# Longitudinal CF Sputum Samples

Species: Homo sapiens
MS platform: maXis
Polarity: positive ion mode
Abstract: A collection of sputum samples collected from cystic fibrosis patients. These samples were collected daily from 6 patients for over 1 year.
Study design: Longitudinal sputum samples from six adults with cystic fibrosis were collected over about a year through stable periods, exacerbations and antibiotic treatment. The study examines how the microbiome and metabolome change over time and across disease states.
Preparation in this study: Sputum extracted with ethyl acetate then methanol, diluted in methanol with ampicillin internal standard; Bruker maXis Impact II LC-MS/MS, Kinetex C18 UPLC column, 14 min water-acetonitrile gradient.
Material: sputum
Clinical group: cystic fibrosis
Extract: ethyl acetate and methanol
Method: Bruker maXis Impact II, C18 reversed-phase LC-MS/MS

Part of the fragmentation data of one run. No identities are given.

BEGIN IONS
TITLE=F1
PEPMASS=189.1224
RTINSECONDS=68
143.116 169
132.099 499
87.096 51
86.092 999
END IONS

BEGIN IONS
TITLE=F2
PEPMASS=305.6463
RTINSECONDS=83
267.107 181
250.083 94
249.097 127
221.104 352
215.137 286
176.078 127
169.136 121
110.067 999
84.041 353
70.060 247
END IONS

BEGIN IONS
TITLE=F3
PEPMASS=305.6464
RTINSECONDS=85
267.106 143
249.099 129
221.103 254
215.137 284
194.090 84
176.081 190
169.132 104
110.068 999
84.040 359
70.061 201
END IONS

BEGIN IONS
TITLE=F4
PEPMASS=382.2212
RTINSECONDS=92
204.134 272
188.070 130
186.122 337
141.099 144
129.099 999
115.084 132
113.065 140
110.069 178
102.051 146
84.076 433
END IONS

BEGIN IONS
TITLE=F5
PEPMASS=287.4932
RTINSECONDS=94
240.136 195
157.103 195
152.055 327
136.073 263
129.100 999
126.064 260
112.083 193
110.067 346
84.077 885
70.060 997
END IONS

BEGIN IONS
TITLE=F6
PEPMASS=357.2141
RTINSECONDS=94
258.146 99
241.133 61
240.135 215
130.102 76
129.099 999
110.067 122
86.092 70
84.076 261
84.040 91
70.060 83
END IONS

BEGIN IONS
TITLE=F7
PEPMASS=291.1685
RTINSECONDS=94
187.107 115
156.077 157
152.055 455
143.113 106
136.059 547
130.100 140
129.099 999
110.067 356
86.092 257
84.076 604
END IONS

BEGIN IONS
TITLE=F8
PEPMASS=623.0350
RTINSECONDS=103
623.031 927
558.019 382
540.004 999
477.987 363
476.000 231
457.990 110
455.987 293
395.961 130
393.976 198
289.946 103
END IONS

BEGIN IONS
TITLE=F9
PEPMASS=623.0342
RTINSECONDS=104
623.035 894
558.013 344
540.008 999
477.988 624
475.995 344
456.001 188
415.978 247
393.964 188
331.959 219
311.944 181
END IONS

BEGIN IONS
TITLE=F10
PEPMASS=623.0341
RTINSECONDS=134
623.035 867
558.026 252
540.005 999
502.250 179
477.990 401
476.002 353
455.990 212
415.974 180
413.986 261
393.970 199
END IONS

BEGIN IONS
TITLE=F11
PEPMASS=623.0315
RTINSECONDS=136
623.030 862
558.015 240
541.008 238
540.004 999
477.989 348
475.995 299
455.990 218
393.970 328
351.961 130
331.957 136
END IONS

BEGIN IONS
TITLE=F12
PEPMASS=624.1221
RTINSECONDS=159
622.029 999
540.007 142
477.983 65
475.993 54
455.990 46
393.976 61
331.954 42
216.088 54
136.060 97
112.047 44
END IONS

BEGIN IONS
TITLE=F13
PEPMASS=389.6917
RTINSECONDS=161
356.147 152
267.106 155
233.108 150
227.101 267
221.103 169
215.139 590
199.108 170
110.068 999
102.050 165
70.060 415
END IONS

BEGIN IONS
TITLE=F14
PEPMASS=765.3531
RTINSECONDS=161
425.177 143
408.149 70
342.183 133
341.184 999
314.150 93
297.120 116
244.129 164
216.093 68
136.059 83
101.066 53
END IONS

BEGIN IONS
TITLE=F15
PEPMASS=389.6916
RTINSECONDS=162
378.143 154
356.145 164
354.172 147
267.111 123
227.103 249
221.103 144
215.138 596
199.108 211
110.067 999
70.060 615
END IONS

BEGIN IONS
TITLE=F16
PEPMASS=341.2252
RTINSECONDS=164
280.166 184
276.168 64
274.214 52
185.130 95
136.074 52
129.101 50
110.068 999
86.093 72
84.075 130
70.059 45
END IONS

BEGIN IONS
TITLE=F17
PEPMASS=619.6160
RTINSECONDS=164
558.023 187
540.006 691
477.997 472
455.989 339
415.973 191
216.091 527
152.053 373
136.058 999
112.048 502
110.066 180
END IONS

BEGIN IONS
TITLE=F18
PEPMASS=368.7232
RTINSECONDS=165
244.165 373
226.155 462
209.128 74
147.107 81
141.099 102
131.080 118
129.099 999
110.068 82
84.076 315
70.059 397
END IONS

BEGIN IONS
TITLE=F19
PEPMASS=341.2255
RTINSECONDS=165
280.167 250
236.173 82
185.127 132
129.098 106
110.068 999
93.040 97
86.093 100
84.076 157
84.039 102
70.060 86
END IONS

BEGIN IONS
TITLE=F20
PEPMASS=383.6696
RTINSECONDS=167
260.195 208
240.135 469
185.055 583
136.072 647
129.100 999
110.068 198
102.050 241
88.034 381
86.091 300
84.076 555
END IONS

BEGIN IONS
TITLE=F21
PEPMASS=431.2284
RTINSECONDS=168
310.176 341
269.161 342
227.102 575
199.106 554
152.053 302
141.100 440
136.060 706
129.099 999
84.076 498
70.060 895
END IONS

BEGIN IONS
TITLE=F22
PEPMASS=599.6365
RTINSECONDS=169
482.262 242
454.270 364
369.177 999
351.168 335
240.134 738
222.124 233
152.054 543
136.059 541
129.100 376
112.049 224
END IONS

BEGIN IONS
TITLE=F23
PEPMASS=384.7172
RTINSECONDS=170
325.188 183
244.166 999
211.142 250
183.149 519
173.090 285
155.079 439
147.111 207
129.099 278
102.051 254
70.059 382
END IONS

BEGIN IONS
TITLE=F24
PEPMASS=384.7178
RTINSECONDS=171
244.165 999
211.143 292
183.147 672
173.091 380
155.079 466
129.100 340
102.051 413
84.076 309
84.039 275
70.060 636
END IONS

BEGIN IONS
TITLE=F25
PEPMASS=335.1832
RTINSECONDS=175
320.137 209
282.129 193
281.125 999
264.100 244
263.114 432
235.118 236
124.084 412
120.062 344
102.051 207
72.075 185
END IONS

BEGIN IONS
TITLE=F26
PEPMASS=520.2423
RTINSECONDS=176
520.241 233
295.185 124
294.182 419
231.096 194
147.111 480
130.084 385
129.099 546
120.078 999
102.052 143
84.076 314
END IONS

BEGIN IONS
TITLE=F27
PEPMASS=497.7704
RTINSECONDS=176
369.178 503
351.169 167
286.137 130
243.129 179
240.134 502
222.122 161
213.087 142
129.099 999
110.067 202
84.076 238
END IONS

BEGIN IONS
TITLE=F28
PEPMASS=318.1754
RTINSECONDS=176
251.149 234
237.134 531
223.157 256
220.108 217
166.060 420
129.099 366
110.068 999
84.076 488
84.040 246
70.060 337
END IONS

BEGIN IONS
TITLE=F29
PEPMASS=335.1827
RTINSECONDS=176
320.137 151
281.125 999
264.099 215
263.114 237
235.118 220
209.101 148
129.099 143
120.062 193
110.069 216
84.077 236
END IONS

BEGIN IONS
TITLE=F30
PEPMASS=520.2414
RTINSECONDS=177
520.243 385
294.183 340
147.111 529
130.083 301
129.099 659
120.078 999
110.068 241
102.051 217
84.076 319
70.060 191
END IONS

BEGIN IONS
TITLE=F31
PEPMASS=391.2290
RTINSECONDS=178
244.131 246
226.120 248
216.098 280
157.095 338
141.100 281
129.099 999
86.092 967
84.076 548
72.075 757
70.060 786
END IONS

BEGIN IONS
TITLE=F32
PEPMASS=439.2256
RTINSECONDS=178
396.155 220
356.145 212
354.171 218
227.101 331
215.138 670
199.107 284
143.116 331
110.067 999
72.076 366
70.059 298
END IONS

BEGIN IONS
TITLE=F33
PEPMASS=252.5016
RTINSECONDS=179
242.134 183
241.129 999
223.117 348
199.107 168
175.116 537
138.062 178
115.085 153
112.083 206
86.092 465
70.060 322
END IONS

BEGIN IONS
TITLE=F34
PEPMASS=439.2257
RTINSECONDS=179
396.150 199
356.147 227
267.110 177
227.104 357
221.102 218
215.139 674
143.115 383
110.068 999
72.076 331
70.060 277
END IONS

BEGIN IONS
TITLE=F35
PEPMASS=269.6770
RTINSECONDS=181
235.116 127
225.175 81
213.132 155
121.038 75
112.083 239
111.072 124
110.068 999
86.092 183
84.076 151
70.061 178
END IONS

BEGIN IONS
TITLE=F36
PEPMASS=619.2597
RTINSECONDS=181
558.020 300
540.003 865
393.974 342
359.118 606
244.131 302
243.135 444
230.076 999
217.082 370
202.080 502
102.051 407
END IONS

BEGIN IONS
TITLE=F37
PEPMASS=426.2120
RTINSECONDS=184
245.073 237
244.166 999
237.123 471
217.080 768
181.059 269
147.110 293
136.073 393
130.083 262
129.100 314
70.060 234
END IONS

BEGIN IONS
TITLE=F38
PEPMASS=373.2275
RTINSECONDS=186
260.197 141
258.146 97
240.134 305
201.122 714
156.100 289
141.100 119
129.099 999
88.034 138
86.092 436
84.076 551
END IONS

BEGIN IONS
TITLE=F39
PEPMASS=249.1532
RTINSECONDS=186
240.133 180
141.100 91
139.085 71
129.099 756
113.104 77
110.019 113
86.092 334
85.035 90
84.076 999
84.040 55
END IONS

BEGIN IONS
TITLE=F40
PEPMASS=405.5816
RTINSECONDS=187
244.161 146
240.133 171
214.191 113
197.162 208
129.099 999
120.077 166
110.065 143
86.092 291
84.076 564
70.059 198
END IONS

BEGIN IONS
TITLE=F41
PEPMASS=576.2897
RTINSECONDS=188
576.289 156
371.159 173
348.168 526
321.179 222
320.172 230
234.145 235
147.110 185
129.100 172
110.068 999
84.076 145
END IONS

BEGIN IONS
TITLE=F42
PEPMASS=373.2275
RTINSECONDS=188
260.196 105
240.135 294
201.121 526
156.102 131
141.101 147
129.100 999
110.068 163
86.092 436
84.077 258
70.060 122
END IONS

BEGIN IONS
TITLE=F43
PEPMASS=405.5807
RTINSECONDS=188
272.131 78
240.135 178
136.074 94
130.103 84
129.099 999
120.077 82
110.068 88
86.093 205
84.076 340
84.040 91
END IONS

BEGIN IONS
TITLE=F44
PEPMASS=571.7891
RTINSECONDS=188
371.160 237
348.166 361
321.178 212
320.172 206
203.105 215
147.110 283
130.082 167
129.098 359
110.068 999
70.060 151
END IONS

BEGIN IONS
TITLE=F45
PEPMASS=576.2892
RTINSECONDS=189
576.294 172
348.169 345
321.179 196
320.172 144
234.143 182
147.110 153
129.099 179
110.068 999
86.091 239
84.076 168
END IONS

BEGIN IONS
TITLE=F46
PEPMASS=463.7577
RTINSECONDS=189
357.190 169
340.162 271
216.143 202
215.139 999
201.087 123
174.085 130
173.091 159
129.100 117
86.091 140
70.060 287
END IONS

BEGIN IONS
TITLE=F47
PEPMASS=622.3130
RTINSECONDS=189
583.285 105
558.018 123
540.004 208
231.100 245
204.104 167
203.102 999
185.092 104
129.100 150
101.067 100
70.060 248
END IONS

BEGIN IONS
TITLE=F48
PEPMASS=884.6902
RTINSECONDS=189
676.275 345
619.259 159
435.700 137
387.672 133
380.233 185
363.142 136
331.163 160
244.130 999
147.073 216
70.060 200
END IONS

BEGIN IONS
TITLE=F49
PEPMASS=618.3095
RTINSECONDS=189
330.131 380
267.108 166
240.133 160
231.096 199
215.103 280
203.102 999
201.123 278
187.106 279
159.077 188
70.058 200
END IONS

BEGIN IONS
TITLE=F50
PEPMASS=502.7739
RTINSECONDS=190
474.230 999
446.236 632
345.191 544
328.162 419
280.164 460
187.106 436
118.083 599
101.068 832
86.092 707
84.040 768
END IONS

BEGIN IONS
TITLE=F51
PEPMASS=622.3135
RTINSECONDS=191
540.005 608
477.991 338
475.995 201
231.100 240
203.102 999
136.058 148
129.099 306
101.064 161
86.092 245
70.060 240
END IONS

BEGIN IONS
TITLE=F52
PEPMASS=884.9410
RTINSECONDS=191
677.284 172
676.280 315
387.174 249
380.229 170
363.143 150
335.149 145
283.143 213
244.129 999
147.073 325
70.060 165
END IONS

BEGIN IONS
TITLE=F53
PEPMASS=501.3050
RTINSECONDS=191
474.234 999
446.234 727
345.189 601
280.164 611
189.123 428
187.106 913
118.083 679
101.067 697
86.092 574
84.040 596
END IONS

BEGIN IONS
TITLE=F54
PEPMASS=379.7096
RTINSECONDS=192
310.176 269
235.145 251
159.111 714
147.110 215
136.073 999
130.085 152
129.100 282
86.091 133
84.076 181
72.076 145
END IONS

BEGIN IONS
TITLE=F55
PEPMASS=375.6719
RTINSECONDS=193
260.197 315
240.134 400
203.068 200
185.054 479
143.044 237
129.100 999
104.049 416
88.035 320
86.091 236
84.076 748
END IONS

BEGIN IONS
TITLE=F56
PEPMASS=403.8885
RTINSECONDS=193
350.218 367
251.151 424
237.134 999
220.108 526
166.058 664
129.099 722
110.068 827
84.076 542
84.040 242
70.060 354
END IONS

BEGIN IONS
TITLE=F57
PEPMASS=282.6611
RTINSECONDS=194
271.174 67
269.124 89
227.098 63
175.116 105
129.100 95
120.077 999
112.082 100
103.051 99
86.092 141
70.060 82
END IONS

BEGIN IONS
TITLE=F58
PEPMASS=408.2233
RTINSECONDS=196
386.177 365
358.181 225
272.136 255
201.122 999
143.114 143
136.073 274
129.101 154
110.067 161
86.092 564
84.040 213
END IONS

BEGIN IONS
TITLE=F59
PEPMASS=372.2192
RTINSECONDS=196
230.154 176
229.155 759
186.123 110
173.126 745
129.099 999
129.063 182
86.092 462
84.077 280
84.040 156
70.058 131
END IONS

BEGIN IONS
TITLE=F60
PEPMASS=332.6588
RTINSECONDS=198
322.151 256
253.129 257
239.112 623
235.119 243
195.085 231
156.074 999
136.072 699
120.077 249
110.067 718
70.060 388
END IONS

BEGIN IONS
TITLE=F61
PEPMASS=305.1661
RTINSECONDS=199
244.130 80
226.118 220
209.090 226
184.105 114
173.127 433
130.101 79
129.100 999
120.077 141
86.092 544
84.077 627
END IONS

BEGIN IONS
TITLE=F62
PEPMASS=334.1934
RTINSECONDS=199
322.150 349
251.101 431
239.114 928
169.130 281
147.110 402
146.058 243
136.073 999
130.084 349
110.068 357
84.076 272
END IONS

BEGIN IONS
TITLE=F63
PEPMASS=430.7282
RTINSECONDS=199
400.197 151
312.131 293
201.122 999
156.099 178
129.099 201
120.077 331
110.067 245
86.091 384
84.076 188
84.040 208
END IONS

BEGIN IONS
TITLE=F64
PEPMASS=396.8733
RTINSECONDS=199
225.096 164
201.121 190
147.110 165
129.098 188
121.082 126
120.077 999
110.068 694
103.051 222
86.092 355
84.040 151
END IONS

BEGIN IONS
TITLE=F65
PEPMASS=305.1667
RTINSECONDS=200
244.129 127
226.119 215
209.090 213
184.105 172
173.126 360
130.105 120
129.100 999
120.077 207
86.092 451
84.077 702
END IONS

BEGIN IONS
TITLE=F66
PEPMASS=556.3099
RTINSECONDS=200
279.133 145
230.112 999
215.136 173
214.119 411
213.086 182
186.124 171
155.079 144
136.074 146
86.093 154
70.059 185
END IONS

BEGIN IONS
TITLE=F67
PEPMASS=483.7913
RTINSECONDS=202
483.793 162
457.297 269
456.294 999
439.271 156
271.176 176
175.117 310
169.096 321
129.099 851
86.091 448
84.077 306
END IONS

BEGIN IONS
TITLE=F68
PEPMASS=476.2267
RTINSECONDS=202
245.076 410
201.121 999
199.070 284
187.071 206
159.075 267
147.110 168
141.100 195
102.051 231
86.092 715
84.076 221
END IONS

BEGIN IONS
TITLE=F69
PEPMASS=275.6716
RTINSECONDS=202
236.118 136
235.117 953
209.102 413
207.124 443
181.107 219
166.059 461
162.101 208
136.084 134
110.067 999
86.092 532
END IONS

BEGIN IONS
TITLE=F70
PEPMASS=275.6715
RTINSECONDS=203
236.122 71
235.119 511
209.102 120
207.122 94
181.106 132
166.060 357
162.103 142
111.067 64
110.068 999
86.092 205
END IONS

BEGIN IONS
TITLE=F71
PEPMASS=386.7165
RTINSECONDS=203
310.172 191
235.143 395
173.126 648
147.112 277
136.073 999
130.083 174
129.100 279
120.078 173
86.092 494
84.076 190
END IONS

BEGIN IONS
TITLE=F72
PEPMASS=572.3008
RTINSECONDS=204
442.230 313
313.189 275
240.134 334
231.098 436
230.114 294
216.132 286
203.101 735
129.099 999
84.077 329
70.060 513
END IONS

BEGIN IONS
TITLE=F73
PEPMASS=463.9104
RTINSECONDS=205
454.242 346
253.168 229
227.104 202
215.137 416
187.106 232
136.074 184
120.079 215
110.068 999
86.092 247
70.060 356
END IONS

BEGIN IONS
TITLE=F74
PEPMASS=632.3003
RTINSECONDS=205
448.253 217
363.170 278
335.172 463
301.103 172
267.116 210
266.113 999
203.101 910
101.067 198
84.040 183
70.060 310
END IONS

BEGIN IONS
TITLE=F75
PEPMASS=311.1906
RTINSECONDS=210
236.120 105
235.118 669
209.102 277
207.124 270
181.107 178
166.059 339
162.101 203
157.132 305
110.067 999
86.093 620
END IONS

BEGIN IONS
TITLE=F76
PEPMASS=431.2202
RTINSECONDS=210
229.154 999
229.117 137
215.138 121
202.124 147
201.121 523
173.128 469
129.099 290
110.068 178
86.090 377
70.061 184
END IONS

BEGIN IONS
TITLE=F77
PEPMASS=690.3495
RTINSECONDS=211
506.229 141
436.191 156
435.192 999
268.129 245
256.165 144
251.106 419
185.127 357
185.091 210
157.132 213
157.094 239
END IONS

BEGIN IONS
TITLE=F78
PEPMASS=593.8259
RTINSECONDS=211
242.149 435
229.117 996
183.113 518
129.098 787
118.084 306
102.051 392
86.092 544
84.076 999
84.040 769
72.075 540
END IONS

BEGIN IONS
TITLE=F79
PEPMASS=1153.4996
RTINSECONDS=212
1153.501 999
989.421 127
988.422 233
941.352 261
860.362 221
739.290 128
731.321 126
648.207 107
644.290 189
432.136 219
END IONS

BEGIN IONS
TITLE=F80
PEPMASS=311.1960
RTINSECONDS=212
235.118 210
166.060 139
157.133 150
136.073 368
129.100 999
120.079 138
110.068 350
86.092 297
84.075 312
72.076 259
END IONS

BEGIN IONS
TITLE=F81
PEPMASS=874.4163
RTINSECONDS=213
502.253 154
456.211 87
402.206 212
401.205 999
383.194 121
355.163 158
286.141 143
284.124 279
213.085 281
86.092 163
END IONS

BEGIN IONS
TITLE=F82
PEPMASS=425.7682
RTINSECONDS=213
251.150 115
242.151 188
223.155 343
214.156 106
178.133 119
136.075 152
129.098 133
120.078 103
110.067 999
86.092 254
END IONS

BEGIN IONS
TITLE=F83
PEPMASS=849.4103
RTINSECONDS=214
849.411 999
560.248 200
503.255 164
502.253 556
349.171 162
348.168 737
320.172 190
314.135 124
213.086 160
110.068 394
END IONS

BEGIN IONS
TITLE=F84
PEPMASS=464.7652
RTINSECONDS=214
454.239 204
385.221 435
270.196 150
253.166 479
189.123 295
143.116 511
132.100 344
101.067 199
86.092 999
84.040 350
END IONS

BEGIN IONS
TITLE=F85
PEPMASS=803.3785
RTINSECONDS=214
668.289 627
573.217 432
555.203 730
424.222 516
415.254 999
371.121 478
311.134 708
245.076 499
242.114 658
185.091 506
END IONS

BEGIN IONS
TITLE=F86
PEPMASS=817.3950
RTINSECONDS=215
502.248 85
402.207 166
401.204 999
399.190 136
314.137 75
298.140 259
284.124 421
229.120 196
213.086 368
201.123 277
END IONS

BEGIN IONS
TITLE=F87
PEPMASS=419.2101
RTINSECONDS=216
215.139 235
187.143 758
172.070 236
166.084 353
136.074 229
124.084 160
120.077 999
114.051 236
86.092 225
70.061 254
END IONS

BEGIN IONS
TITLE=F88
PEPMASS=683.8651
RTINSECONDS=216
674.374 399
484.225 183
483.219 421
466.200 183
465.211 193
442.228 250
424.220 226
313.187 354
216.135 226
129.100 999
END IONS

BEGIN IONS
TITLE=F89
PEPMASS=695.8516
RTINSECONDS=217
564.243 265
493.202 312
357.178 481
356.146 314
352.199 270
244.092 999
216.098 670
215.138 545
110.068 442
70.060 289
END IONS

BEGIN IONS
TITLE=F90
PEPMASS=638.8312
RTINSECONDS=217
493.209 186
356.145 167
216.142 202
215.138 999
212.139 223
201.123 259
197.129 239
110.067 551
86.092 276
70.059 221
END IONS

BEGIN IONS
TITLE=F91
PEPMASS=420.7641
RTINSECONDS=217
397.210 218
307.679 272
284.124 941
218.150 230
199.179 331
187.070 210
155.079 577
129.100 469
86.092 999
70.060 254
END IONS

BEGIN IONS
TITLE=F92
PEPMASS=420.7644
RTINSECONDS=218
284.125 733
218.150 211
199.180 263
155.080 497
147.111 187
143.115 264
129.099 245
86.092 999
84.076 184
70.060 241
END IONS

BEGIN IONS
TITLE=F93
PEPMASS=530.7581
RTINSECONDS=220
282.116 124
264.110 121
229.117 180
225.099 200
197.101 138
183.110 149
120.077 999
110.067 495
86.092 305
84.040 124
END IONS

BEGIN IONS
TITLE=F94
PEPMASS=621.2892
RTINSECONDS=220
540.006 496
355.197 506
328.115 443
286.141 498
245.077 999
237.122 711
226.155 507
217.080 941
120.078 400
102.051 394
END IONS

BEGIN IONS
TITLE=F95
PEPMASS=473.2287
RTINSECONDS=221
272.163 216
254.150 450
185.126 436
159.073 511
157.132 999
136.073 404
132.100 245
131.077 391
129.100 308
86.092 687
END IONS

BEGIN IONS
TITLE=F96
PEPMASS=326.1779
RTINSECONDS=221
305.162 456
288.203 724
253.166 359
201.122 999
175.118 486
120.078 333
115.083 314
112.084 332
86.091 541
74.056 538
END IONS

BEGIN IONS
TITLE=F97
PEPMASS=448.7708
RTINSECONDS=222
448.771 979
392.729 465
392.229 999
381.228 284
327.710 464
268.140 700
240.146 288
112.082 394
86.092 647
84.039 350
END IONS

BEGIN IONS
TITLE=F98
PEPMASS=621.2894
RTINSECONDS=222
558.017 247
540.006 999
477.990 221
475.998 211
393.970 209
245.077 271
215.139 415
201.123 241
129.100 263
86.095 325
END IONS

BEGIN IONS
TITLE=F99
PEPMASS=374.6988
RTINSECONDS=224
229.153 996
217.082 393
129.099 999
120.078 612
102.050 390
88.035 314
86.091 400
84.076 519
84.040 323
70.061 427
END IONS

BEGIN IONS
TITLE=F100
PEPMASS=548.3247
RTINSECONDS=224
302.134 912
244.164 250
215.138 458
201.121 193
197.127 184
173.090 999
145.094 868
136.073 264
132.099 212
86.091 312
END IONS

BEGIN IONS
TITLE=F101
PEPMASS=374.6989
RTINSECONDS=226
230.156 106
229.154 836
217.079 254
129.100 999
120.077 335
88.035 262
86.092 346
84.077 265
84.040 216
70.060 373
END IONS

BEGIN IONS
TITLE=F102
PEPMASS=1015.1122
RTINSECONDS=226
292.102 173
274.090 999
256.079 230
226.153 388
215.139 200
204.084 354
186.074 339
144.063 228
129.100 159
126.053 200
END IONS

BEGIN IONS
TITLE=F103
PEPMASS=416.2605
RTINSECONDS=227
383.277 878
355.283 910
270.194 600
242.196 571
225.171 538
156.075 999
129.100 682
110.068 753
86.092 913
70.060 409
END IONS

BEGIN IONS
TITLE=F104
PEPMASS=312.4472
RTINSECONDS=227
270.192 427
242.198 601
225.170 333
157.107 373
156.074 715
129.099 585
112.083 270
110.067 999
86.092 785
70.060 521
END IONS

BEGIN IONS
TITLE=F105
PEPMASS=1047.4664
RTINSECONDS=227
1047.467 999
716.287 107
676.300 105
675.302 400
585.254 108
544.207 118
415.169 146
244.130 95
226.117 122
129.098 139
END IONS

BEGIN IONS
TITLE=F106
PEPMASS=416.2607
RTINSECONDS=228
383.277 630
355.282 903
270.192 454
242.196 483
225.172 504
156.075 999
129.100 633
110.068 553
86.091 927
70.060 486
END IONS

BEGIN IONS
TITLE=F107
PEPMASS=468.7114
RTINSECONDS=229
260.198 206
190.067 203
170.058 610
159.090 999
132.078 392
130.062 291
129.100 539
104.049 280
86.092 170
84.076 304
END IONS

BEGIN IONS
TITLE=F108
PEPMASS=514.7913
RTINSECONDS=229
460.251 114
244.093 312
243.133 262
215.138 627
214.118 235
201.120 152
186.120 318
102.050 225
86.092 999
70.060 122
END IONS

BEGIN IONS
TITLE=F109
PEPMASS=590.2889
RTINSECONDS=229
439.230 190
421.220 199
340.161 417
322.152 228
239.111 632
193.095 184
182.080 485
165.052 206
137.078 98
136.073 999
END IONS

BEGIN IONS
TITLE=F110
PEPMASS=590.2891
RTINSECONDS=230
439.234 203
421.220 220
340.161 402
322.149 295
239.109 557
182.080 554
165.052 156
136.073 999
110.067 144
86.092 195
END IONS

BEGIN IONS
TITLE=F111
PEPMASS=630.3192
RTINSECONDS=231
293.114 147
281.150 107
265.119 191
226.121 93
187.106 132
137.078 105
136.073 999
129.100 233
84.076 138
70.060 100
END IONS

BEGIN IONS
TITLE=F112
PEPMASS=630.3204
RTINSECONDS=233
281.153 177
265.118 129
226.119 118
137.077 150
136.073 999
129.100 293
120.078 162
86.091 133
84.076 128
72.075 118
END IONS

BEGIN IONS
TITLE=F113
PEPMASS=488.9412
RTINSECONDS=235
265.120 113
260.196 107
258.146 106
137.078 122
136.073 816
110.068 102
86.092 999
84.077 115
84.041 106
70.060 109
END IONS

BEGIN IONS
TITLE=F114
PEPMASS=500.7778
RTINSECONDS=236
302.170 181
298.156 196
272.126 175
254.114 199
215.139 799
173.127 641
159.089 999
129.098 328
86.092 379
70.060 251
END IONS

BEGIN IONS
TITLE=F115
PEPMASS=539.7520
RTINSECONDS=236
345.167 665
235.119 638
205.093 243
188.069 999
159.089 407
136.073 662
120.078 287
86.091 443
84.041 289
70.060 532
END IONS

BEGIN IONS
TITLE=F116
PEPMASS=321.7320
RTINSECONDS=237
246.181 260
227.177 175
225.096 194
199.180 354
185.163 164
147.111 341
143.115 657
130.083 478
129.099 282
86.092 999
END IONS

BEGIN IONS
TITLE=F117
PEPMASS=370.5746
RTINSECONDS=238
355.282 960
284.125 555
270.193 597
242.197 760
225.171 459
157.107 497
155.080 613
129.099 390
86.092 999
70.060 507
END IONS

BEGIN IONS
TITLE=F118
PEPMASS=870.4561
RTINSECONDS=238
739.366 163
629.333 304
628.329 780
497.235 463
469.239 207
399.171 220
398.169 999
370.175 198
287.135 297
270.109 289
END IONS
